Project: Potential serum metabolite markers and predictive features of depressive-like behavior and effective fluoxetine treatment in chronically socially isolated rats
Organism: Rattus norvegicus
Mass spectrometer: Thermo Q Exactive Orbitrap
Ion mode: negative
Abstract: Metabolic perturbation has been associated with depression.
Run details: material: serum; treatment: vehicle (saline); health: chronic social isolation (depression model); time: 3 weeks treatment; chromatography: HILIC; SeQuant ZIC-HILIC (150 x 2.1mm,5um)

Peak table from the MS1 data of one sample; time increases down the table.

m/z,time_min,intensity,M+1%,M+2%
225.9856,4.51,3.6e4,-,-
611.1117,4.51,3.5e4,-,-
441.0064,4.51,3.3e4,-,-
246.0077,4.51,2.7e4,-,-
89.0110,4.51,1.8e4,-,-
233.1549,4.51,1.5e4,-,-
187.0983,4.51,1.3e4,-,-
136.8928,4.57,8.6e4,-,-
162.8401,4.57,6.8e4,-,-
548.1443,4.57,5.8e4,-,-
279.9896,4.57,3.3e4,-,-
618.2233,4.57,2.2e4,-,-
161.0229,4.57,1.3e4,-,-
79.9564,4.62,1.9e5,-,-
79.9550,4.62,7.1e4,-,-
212.0835,4.62,5.6e4,-,-
718.5212,4.62,3.6e4,-,-
491.0799,4.62,3.2e4,-,-
183.0054,4.62,2.9e4,-,-
398.9358,4.62,2.6e4,-,-
506.1328,4.62,1.8e4,-,-
496.2737,4.68,5.0e5,31,-
388.0345,4.68,3.5e5,19,-
132.0466,4.68,3.2e5,-,-
709.2839,4.68,2.1e5,46,-
638.0216,4.68,1.6e5,25,18
345.0551,4.68,9.3e4,-,-
74.6776,4.68,7.8e4,-,-
160.8430,4.68,6.5e4,-,-
470.0693,4.68,4.4e4,-,-
736.1359,4.68,4.2e4,-,-
448.9892,4.68,2.9e4,-,-
574.1602,4.68,2.9e4,-,-
462.9678,4.68,2.8e4,-,-
389.0660,4.68,2.4e4,-,-
80.9641,4.68,2.2e4,-,-
179.8835,4.68,2.1e4,-,-
498.1014,4.68,2.0e4,-,-
74.7890,4.68,1.9e4,-,-
74.6764,4.68,1.9e4,-,-
660.0044,4.68,1.5e4,-,-
81.9526,4.68,1.2e4,-,-
212.0114,4.73,3.0e5,-,-
79.9571,4.73,2.5e5,-,-
229.9766,4.73,2.0e5,-,-
80.9656,4.73,7.4e4,-,-
327.0445,4.73,6.2e4,-,-
212.0225,4.73,4.4e4,-,-
212.0359,4.73,4.0e4,-,-
661.1111,4.73,3.7e4,-,-
885.0853,4.73,3.6e4,-,-
445.0015,4.73,3.5e4,-,-
289.0373,4.73,2.2e4,-,-
164.8369,4.73,1.5e4,-,-
187.8617,4.73,1.4e4,-,-
274.9502,4.73,1.3e4,-,-
137.0368,4.79,3.7e5,8,-
134.8959,4.79,3.4e5,-,-
677.0305,4.79,4.7e4,-,-
350.0451,4.79,4.2e4,-,-
152.0363,4.79,3.9e4,-,-
108.0467,4.79,3.6e4,-,-
135.8959,4.79,3.2e4,-,-
93.0466,4.79,3.1e4,-,-
541.1600,4.79,2.2e4,-,-
203.0376,4.84,5.6e5,6,-
446.9937,4.84,2.7e5,20,-
86.0001,4.84,2.4e5,-,-
202.0413,4.84,1.5e5,-,-
219.0322,4.84,1.5e5,-,-
299.0771,4.84,9.5e4,-,-
197.8087,4.84,8.9e4,-,-
209.0674,4.84,7.1e4,-,-
387.0504,4.84,7.0e4,-,-
195.8114,4.84,6.5e4,-,-
199.8056,4.84,5.3e4,-,-
431.0767,4.84,5.3e4,-,-
89.0346,4.84,5.1e4,-,-
218.0358,4.84,4.6e4,-,-
340.0108,4.84,3.4e4,-,-
293.1242,4.84,3.2e4,-,-
175.0333,4.84,2.3e4,-,-
253.0928,4.84,2.1e4,-,-
278.0700,4.84,1.7e4,-,-
218.0674,4.90,2.1e5,-,-
246.9918,4.90,7.3e4,-,-
296.9797,4.90,6.2e4,-,-
199.0386,4.90,4.9e4,-,-
173.0575,4.90,4.0e4,-,-
269.9608,4.90,3.4e4,-,-
105.0238,4.90,3.0e4,-,-
206.0135,4.90,3.0e4,-,-
201.0353,4.90,1.5e4,-,-
134.0484,4.95,2.1e5,-,-
410.0162,4.95,5.0e4,27,-
294.1017,4.95,4.6e4,-,-
105.0168,4.95,3.1e4,-,-
158.0469,4.95,2.0e4,-,-
567.3178,4.95,1.7e4,-,-
417.1768,4.95,1.1e4,-,-
